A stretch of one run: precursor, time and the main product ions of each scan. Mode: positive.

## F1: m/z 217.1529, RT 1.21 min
86.0977,106
132.9576,336
147.1084,96
150.9666,110
155.9735,240
173.1274,237
173.9840,398
192.9751,103
195.0141,113
217.1507,1000

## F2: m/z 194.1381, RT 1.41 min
86.0970,638
100.0816,243
114.9514,217
121.0163,230
129.1016,480
158.9953,414
164.9825,1000
171.9897,842
175.1135,237
177.0047,618

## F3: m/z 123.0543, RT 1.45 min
113.9591,60
123.0554,1000

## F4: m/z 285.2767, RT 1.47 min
131.0800,623
153.0390,647
159.0744,304
169.0955,324
187.1052,416
226.0963,232
244.1600,237
257.2473,845
275.2498,483
285.2792,1000

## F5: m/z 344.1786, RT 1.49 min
129.0996,203
171.1500,207
185.1623,340
213.1569,469
245.1170,310
327.1551,181
328.1220,184
334.1828,192
342.1718,225
344.1796,1000

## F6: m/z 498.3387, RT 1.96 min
136.0732,43
158.0882,47
175.1178,78
187.1049,61
199.1788,45
255.1434,101
272.1706,146
495.2463,57
496.2524,80
498.3387,1000

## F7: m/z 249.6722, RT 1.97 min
86.0965,1000
87.0986,84
130.0972,65
158.0926,122
175.1177,528
176.1202,55
199.1786,667
200.1837,91
227.1739,229
228.1755,77

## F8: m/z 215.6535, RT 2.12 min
84.0840,191
86.0965,1000
129.1005,280
130.0848,379
143.1177,677
144.0777,216
147.1126,272
191.9709,198
202.1395,173
207.1147,148

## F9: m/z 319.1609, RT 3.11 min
86.0965,171
120.0796,264
155.0810,144
222.1080,176
255.1126,184
257.1593,187
283.1059,245
301.1555,267
302.1170,141
319.1592,1000

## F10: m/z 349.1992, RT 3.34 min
86.0962,700
121.0982,700
161.0987,729
202.0568,757
205.1311,1000
223.1729,800
227.2038,929
254.1775,729
267.1749,800
329.2119,700

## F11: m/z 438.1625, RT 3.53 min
120.0777,61
175.0482,66
227.1190,100
229.1545,167
269.1931,70
295.1047,73
323.1017,124
326.2007,61
420.1461,117
438.1634,1000

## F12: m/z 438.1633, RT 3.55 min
86.0955,667
195.1148,358
229.1514,455
251.1770,337
269.1880,484
270.1979,345
287.1977,480
326.2033,1000
387.2494,521
438.1625,760

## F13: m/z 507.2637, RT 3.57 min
86.0960,333
120.0783,464
129.1013,651
136.0754,412
171.1487,279
213.1210,303
504.2358,279
504.2794,236
505.2686,343
507.2631,1000

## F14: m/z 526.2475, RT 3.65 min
86.0959,97
120.0792,90
133.0305,86
136.0735,94
150.0569,1000
151.0612,62
217.1339,127
279.2328,120
425.7432,67
523.2407,60

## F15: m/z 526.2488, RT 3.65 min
104.0516,107
129.1023,68
133.0304,182
150.0569,1000
152.0544,64
279.2324,94
523.3687,125
524.3059,71
524.3747,97
526.2487,61

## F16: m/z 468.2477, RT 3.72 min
86.0964,193
120.0797,436
285.1617,278
343.1634,232
344.1711,1000
345.1741,194
371.2560,345
389.2669,195
425.2865,191
468.2507,863

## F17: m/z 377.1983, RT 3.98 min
99.0808,262
133.1020,99
151.1100,193
163.1103,105
179.1416,274
277.2153,1000
278.2228,205
295.2240,891
296.2314,95
375.2183,92

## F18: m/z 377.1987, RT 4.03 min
99.0816,102
125.0602,103
139.1124,159
145.1014,105
191.1049,118
195.0990,111
209.1168,160
227.1241,512
245.1367,1000
277.2152,341

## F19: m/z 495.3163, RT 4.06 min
86.0984,98
126.0208,138
184.0713,163
184.1316,168
213.1214,1000
214.1264,133
229.1483,61
480.2717,257
493.2759,77
495.3097,130

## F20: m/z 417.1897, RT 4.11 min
116.0695,52
301.2114,254
317.2076,288
318.2060,82
319.2245,1000
320.2263,119
335.2114,141
399.1806,303
400.1891,75
417.1901,341

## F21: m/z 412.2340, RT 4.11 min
86.0993,105
116.0704,117
179.1408,194
189.1119,108
277.2179,465
279.2302,1000
280.2335,106
295.2271,540
296.2401,109
412.2304,158

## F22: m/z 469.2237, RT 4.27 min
139.0483,281
194.1149,185
345.1422,1000
391.1792,188
429.2598,269
454.2264,436
464.1928,194
467.2148,242
467.2667,573
469.2244,579

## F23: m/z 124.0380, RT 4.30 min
113.9623,40
124.0388,1000

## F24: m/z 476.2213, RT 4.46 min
116.0680,166
117.0360,637
177.0556,141
214.0891,1000
333.1577,210
361.1615,658
362.1510,149
473.2899,132
474.2837,149
476.2217,216

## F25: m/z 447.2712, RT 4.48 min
159.1147,177
291.1925,324
292.1985,213
337.2464,181
351.1748,188
429.3041,304
430.2297,255
445.2234,177
445.2629,649
447.2691,1000

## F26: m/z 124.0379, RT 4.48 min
122.9628,60
123.0101,51
123.0531,617
123.1107,42
124.0373,1000
124.0847,176

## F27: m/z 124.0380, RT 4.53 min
80.0470,71
124.0390,1000

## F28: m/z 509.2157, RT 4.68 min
86.0978,108
118.0829,59
355.2624,135
371.2523,85
411.2486,1000
412.2541,187
413.2542,70
429.2588,718
507.2918,73
509.2193,202

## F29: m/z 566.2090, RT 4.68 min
409.2038,437
427.2141,353
445.2229,858
525.1771,369
526.1895,194
529.3149,185
543.1952,1000
544.1985,257
545.1922,192
564.3437,257

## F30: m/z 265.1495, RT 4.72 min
197.1061,177
199.0615,223
206.1172,277
215.1254,337
217.2666,190
223.1154,213
224.1236,1000
233.1275,260
241.1248,180
242.1351,503

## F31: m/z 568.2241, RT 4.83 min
393.2061,241
394.2061,108
411.2184,658
412.2198,119
429.2274,327
447.2396,382
509.1839,183
527.1953,681
528.2020,188
545.2072,1000

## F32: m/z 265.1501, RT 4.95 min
84.0825,840
173.0995,564
196.0923,564
215.1203,862
224.1242,1000
233.1297,585
242.1371,873
250.1294,532
253.8044,447
254.1420,776

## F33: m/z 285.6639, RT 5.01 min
215.1186,279
224.1256,352
233.1279,557
242.1362,570
251.1403,499
254.1491,183
260.1432,872
263.1482,393
272.1519,1000
274.1559,268

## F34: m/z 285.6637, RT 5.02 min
159.1163,130
206.1099,140
215.1175,637
224.1243,1000
233.1266,528
242.1337,512
251.1379,308
260.1434,425
263.1546,150
272.1553,247

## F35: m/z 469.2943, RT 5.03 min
355.2636,942
373.2718,342
410.2614,441
411.2219,431
419.2632,737
428.2692,449
429.2302,695
447.2407,1000
457.7867,692
465.2512,899

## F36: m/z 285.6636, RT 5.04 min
196.0909,190
206.1081,418
215.1163,857
224.1229,1000
233.1305,639
242.1327,271
251.1382,586
260.1451,368
263.1576,227
272.1532,372

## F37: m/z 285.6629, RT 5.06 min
206.1148,450
215.1201,738
224.1229,1000
233.1293,497
242.1335,478
251.1361,404
263.1501,251
269.1505,158
272.1565,257
274.1554,237

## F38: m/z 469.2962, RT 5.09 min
355.2630,658
373.2715,346
410.2566,472
419.2612,336
429.2304,516
437.2755,483
446.2787,365
447.2398,1000
457.7890,390
465.2536,651

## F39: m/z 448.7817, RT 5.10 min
135.1198,306
355.2589,1000
373.2749,472
401.2453,354
401.7493,491
410.2569,535
428.2685,340
429.2300,417
437.2649,281
447.2386,804

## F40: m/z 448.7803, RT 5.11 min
159.1168,255
355.2625,1000
373.2735,472
410.2530,591
411.2144,400
419.2644,499
429.2288,403
437.2699,806
437.7784,342
447.2441,705

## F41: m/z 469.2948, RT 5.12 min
355.2612,635
373.2744,245
410.2567,326
411.2176,256
428.2652,263
429.2299,474
437.2718,771
437.7745,416
447.2412,840
465.2507,1000

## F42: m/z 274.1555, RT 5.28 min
113.9604,580
195.1372,932
196.1358,614
197.1052,636
215.1168,1000
224.1230,693
233.1251,909
241.1224,625
255.1577,841
263.1443,943

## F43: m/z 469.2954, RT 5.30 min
355.2594,229
429.2301,223
431.2753,271
437.2744,742
437.7756,428
446.2791,1000
446.7790,375
447.2417,723
448.2414,184
448.7834,175

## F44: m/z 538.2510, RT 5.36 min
133.0995,53
142.0280,51
502.2236,243
503.2308,102
517.2943,52
520.2399,213
521.2479,80
535.3280,94
536.3391,55
538.2480,1000

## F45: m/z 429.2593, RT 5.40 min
145.0983,50
171.1187,54
282.2433,54
294.2473,48
355.2644,103
395.2908,45
411.2816,48
413.3034,151
427.1805,46
429.2639,1000

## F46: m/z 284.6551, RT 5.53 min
205.1035,152
214.1099,446
223.1148,1000
232.1212,722
233.1245,177
241.1245,388
250.1329,249
253.1353,577
262.1431,243
271.1452,372

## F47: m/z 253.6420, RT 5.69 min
111.0274,354
129.0915,521
195.1440,490
224.1147,729
233.1273,969
234.0613,385
235.1097,365
237.1583,344
241.1245,604
242.1349,1000

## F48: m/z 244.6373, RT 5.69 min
107.0845,51
169.0669,53
170.0772,55
184.0969,78
203.0607,81
215.1170,215
224.1246,447
233.1291,936
242.1336,1000
243.1355,126

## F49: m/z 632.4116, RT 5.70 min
241.1719,170
320.2399,162
355.2633,1000
356.2637,282
373.2743,648
447.2468,187
465.2604,355
629.3780,190
630.3316,148
632.4123,187

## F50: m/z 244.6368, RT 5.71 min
106.0308,90
121.1054,79
184.0916,83
186.0920,83
197.1048,71
206.1073,105
215.1167,131
224.1269,266
233.1297,677
242.1354,1000

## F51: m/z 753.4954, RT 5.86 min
81.0697,33
161.1314,55
221.1534,42
279.2303,380
280.2328,35
357.2764,1000
358.2819,336
359.2852,39
375.2914,39

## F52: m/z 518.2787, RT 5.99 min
395.2228,213
413.2314,393
414.2399,273
431.2458,948
432.2456,317
449.2571,652
467.2666,418
493.2460,223
495.2602,1000
496.2670,239

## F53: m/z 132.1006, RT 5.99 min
86.0971,446
113.9577,72
132.1032,1000

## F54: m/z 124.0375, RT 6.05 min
80.0459,45
99.9453,47
106.0227,41
113.9449,47
124.0372,1000

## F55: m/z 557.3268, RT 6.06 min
85.0288,60
144.1024,44
247.1647,44
274.1093,42
335.2246,81
380.2733,44
521.3365,49
536.3188,42
554.3491,48
557.3243,1000

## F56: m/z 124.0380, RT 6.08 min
96.0418,58
124.0379,1000

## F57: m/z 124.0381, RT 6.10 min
113.9629,59
124.0389,1000

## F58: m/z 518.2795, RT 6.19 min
395.2239,233
413.2352,645
414.2421,136
431.2454,555
432.2515,136
449.2570,636
450.2583,123
467.2648,478
495.2621,1000
496.2633,119

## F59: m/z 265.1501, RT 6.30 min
147.0527,396
151.0694,439
170.0613,363
230.0388,417
235.1141,703
236.0661,406
237.1861,439
244.7868,505
245.1364,1000
254.1433,923

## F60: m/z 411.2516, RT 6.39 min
95.0871,212
161.1333,232
163.1485,228
195.1368,200
293.2239,200
314.1944,180
357.2748,364
397.3063,272
409.2268,196
411.2534,1000

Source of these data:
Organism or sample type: Mus musculus
Acquired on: maXis
Preparation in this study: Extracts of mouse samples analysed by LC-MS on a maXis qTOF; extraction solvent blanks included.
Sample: genotype: wild type; model: MUP-uPA
Data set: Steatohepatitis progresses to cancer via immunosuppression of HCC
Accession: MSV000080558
